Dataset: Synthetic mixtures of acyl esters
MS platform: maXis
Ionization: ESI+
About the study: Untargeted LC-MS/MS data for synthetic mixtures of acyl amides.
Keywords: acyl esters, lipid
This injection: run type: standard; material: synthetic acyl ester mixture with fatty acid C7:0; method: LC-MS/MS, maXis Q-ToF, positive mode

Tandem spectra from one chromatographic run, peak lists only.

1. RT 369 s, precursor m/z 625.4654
393.9717:3|455.9856:3|477.9900:5|540.0051:14|541.0089:3|558.0168:6|622.0293:100|622.4395:4
623.0324:27|625.4654:48

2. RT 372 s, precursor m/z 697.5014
397.3100:2|398.3141:3|399.3197:2|437.3030:59|438.3057:17|439.3104:3|567.4032:43|568.4051:14
569.4098:3|697.5011:100

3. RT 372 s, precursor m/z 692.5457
245.1536:11|319.2419:5|337.2534:18|355.2633:29|356.2664:8|397.3105:100|398.3144:31|399.3173:5
437.3028:18|567.4026:13

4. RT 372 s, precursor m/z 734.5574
245.1537:11|319.2419:6|337.2523:20|338.2567:5|355.2629:32|356.2677:9|397.3106:100|398.3137:28
399.3175:5|527.4088:5

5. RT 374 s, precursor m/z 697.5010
153.0874:1|398.3154:1|399.3227:1|437.3018:21|438.3061:6|439.3090:1|567.4023:33|568.4061:11
569.4088:2|697.5009:100

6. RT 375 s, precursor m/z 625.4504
357.2796:12|358.2823:4|399.3275:13|400.3275:4|477.9890:6|540.0061:14|558.0157:4|622.0294:100
623.0309:27|623.4493:4

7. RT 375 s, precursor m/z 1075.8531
175.1478:4|201.1638:8|215.1797:5|321.2585:3|339.2689:9|357.2793:42|358.2826:11|399.3261:100
400.3297:30|401.3320:4

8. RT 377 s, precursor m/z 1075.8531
175.1480:4|201.1638:8|215.1806:4|321.2572:4|339.2675:11|357.2791:42|358.2817:12|399.3261:100
400.3301:31|401.3321:5

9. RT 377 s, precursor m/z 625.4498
357.2796:5|399.3267:6|477.9912:4|495.3313:6|540.0048:13|558.0181:4|622.0295:100|622.4394:5
623.0313:29|623.4524:4

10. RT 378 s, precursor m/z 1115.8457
237.2169:9|549.4147:36|569.4188:100|570.4163:40|571.4002:22|593.4391:54|594.4434:9|621.4347:50
622.4368:14|699.5142:11

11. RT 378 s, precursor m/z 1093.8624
357.2772:5|393.3008:5|399.3245:10|521.3829:4|549.4128:100|550.4171:30|565.3978:7|571.3932:7
593.4374:47|594.4412:16

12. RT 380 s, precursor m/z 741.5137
413.2657:1|455.3151:1|479.3008:2|609.3975:3|610.3973:1|611.4151:30|612.4167:12|613.4239:2
739.4950:7|741.5141:100

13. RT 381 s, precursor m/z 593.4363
309.3275:10|310.3097:43|311.3145:9|325.1977:6|327.3383:10|349.2342:21|381.2256:11|437.3242:9
463.3002:14|593.4354:100

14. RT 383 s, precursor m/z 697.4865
567.3869:54|568.3909:18|569.3943:3|697.4866:100

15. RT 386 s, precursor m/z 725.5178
593.4018:2|594.4020:1|595.4140:1|723.5032:4|725.5176:100

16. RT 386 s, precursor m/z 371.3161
149.1293:9|153.1285:5|163.1473:3|167.1454:4|205.1971:8|223.2071:12|298.3105:27|299.3147:12
368.3888:56|369.3928:100

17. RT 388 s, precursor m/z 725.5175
329.1569:2|593.4006:1|595.4088:1|723.5062:4|725.5170:100

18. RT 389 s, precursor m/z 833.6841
421.3307:22|422.3316:6|435.3451:100|436.3484:27|437.3501:4

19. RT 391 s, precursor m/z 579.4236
155.0672:3|269.1361:33|270.1405:4|413.3409:8|447.3446:22|448.3497:7|453.3371:3|576.4573:4
577.4763:4|579.4234:100

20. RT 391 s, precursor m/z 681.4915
335.2198:1|349.2356:2|353.2300:3|505.3490:3|506.3464:1|509.3457:1|549.3779:2|550.3812:1
679.4755:23|681.4911:100

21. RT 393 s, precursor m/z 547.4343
153.1273:21|163.1502:10|167.1445:10|192.1381:10|267.1584:10|298.3489:28|391.3393:14|419.3181:31
545.4021:100|547.4296:69

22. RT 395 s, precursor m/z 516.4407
163.1490:4|181.1590:4|210.1835:3|222.1856:4|378.3484:5|384.3281:5|386.3423:100|387.3458:30
388.3488:4|391.2856:6

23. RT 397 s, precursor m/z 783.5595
419.4344:1|420.4196:17|421.4258:3|437.4470:34|438.4520:9|439.4547:1|521.3831:2|651.4414:2
781.5445:7|783.5598:100

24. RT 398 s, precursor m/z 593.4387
310.3116:9|391.2801:8|401.2646:6|409.2922:6|433.3309:9|434.3303:11|460.3475:9|590.4485:37
591.4511:16|593.4396:100

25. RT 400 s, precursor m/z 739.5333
607.4176:1|737.5155:3|739.5331:100

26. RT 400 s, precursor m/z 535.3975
151.1517:6|157.1196:6|163.1510:7|181.1590:7|245.2250:7|379.2827:9|473.3946:6|532.3866:38
533.4197:33|535.4014:100

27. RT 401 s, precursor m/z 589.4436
167.1433:7|237.2249:6|309.3255:8|310.3105:16|327.3404:6|433.3277:26|434.3341:5|589.4359:100

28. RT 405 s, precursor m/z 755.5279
629.4045:1|755.5275:100

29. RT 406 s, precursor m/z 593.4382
269.1359:25|270.1404:4|310.3122:5|461.3595:18|462.3661:6|465.3586:7|590.4372:6|591.3930:5
591.4792:7|593.4391:100

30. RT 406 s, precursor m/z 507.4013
153.1292:24|171.1409:8|237.1085:8|267.1230:5|374.3397:31|375.3413:23|376.3465:6|504.4370:27
505.4427:24|507.4020:100
